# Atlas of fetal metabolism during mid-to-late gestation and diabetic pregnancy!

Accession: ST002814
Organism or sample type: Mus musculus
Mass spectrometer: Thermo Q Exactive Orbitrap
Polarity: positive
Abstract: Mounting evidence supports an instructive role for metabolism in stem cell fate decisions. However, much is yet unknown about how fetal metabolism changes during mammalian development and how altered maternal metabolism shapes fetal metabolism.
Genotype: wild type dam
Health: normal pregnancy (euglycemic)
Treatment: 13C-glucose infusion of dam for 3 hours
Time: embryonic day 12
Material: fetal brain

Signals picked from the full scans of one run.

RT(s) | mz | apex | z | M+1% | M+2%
1195 | 235.902 | 7.2e3 | - | - | -
1195 | 294.885 | 7.0e3 | - | - | -
1195 | 282.880 | 6.5e3 | - | - | -
1195 | 371.988 | 6.0e3 | - | - | -
1198 | 218.891 | 3.9e4 | - | - | -
1198 | 266.865 | 2.6e4 | - | - | -
1198 | 196.878 | 1.2e4 | - | - | -
1198 | 328.864 | 1.2e4 | - | - | -
1198 | 211.957 | 1.2e4 | - | - | -
1198 | 220.889 | 1.1e4 | - | - | -
1198 | 235.956 | 1.0e4 | - | - | -
1198 | 316.867 | 8.8e3 | - | - | -
1198 | 212.940 | 7.5e3 | - | - | -
1198 | 215.969 | 7.4e3 | - | - | -
1198 | 372.862 | 7.1e3 | - | - | -
1198 | 296.881 | 6.7e3 | - | - | -
1198 | 461.137 | 6.7e3 | - | - | -
1198 | 350.847 | 6.3e3 | - | - | -
1198 | 171.992 | 6.2e3 | - | - | -
1198 | 360.828 | 5.4e3 | - | - | -
1202 | 144.927 | 2.2e5 | - | - | -
1202 | 209.068 | 6.6e4 | 1 | 8 | 7
1202 | 156.945 | 2.6e4 | - | - | -
1202 | 234.869 | 2.4e4 | - | - | -
1202 | 142.026 | 2.2e4 | - | - | -
1202 | 258.883 | 2.1e4 | - | - | -
1202 | 272.032 | 2.0e4 | - | - | -
1202 | 222.916 | 1.4e4 | - | - | -
1202 | 300.840 | 1.3e4 | - | - | -
1202 | 212.119 | 1.0e4 | - | - | -
1202 | 394.844 | 9.5e3 | - | - | -
1202 | 244.924 | 8.2e3 | - | - | -
1202 | 278.912 | 7.1e3 | - | - | -
1202 | 266.906 | 6.7e3 | - | - | -
1202 | 516.842 | 6.5e3 | - | - | -
1202 | 306.857 | 6.1e3 | - | - | -
1202 | 89.071 | 5.4e3 | - | - | -
1202 | 111.080 | 5.2e3 | - | - | -
1202 | 322.902 | 4.9e3 | - | - | -
1205 | 202.917 | 3.7e4 | - | - | -
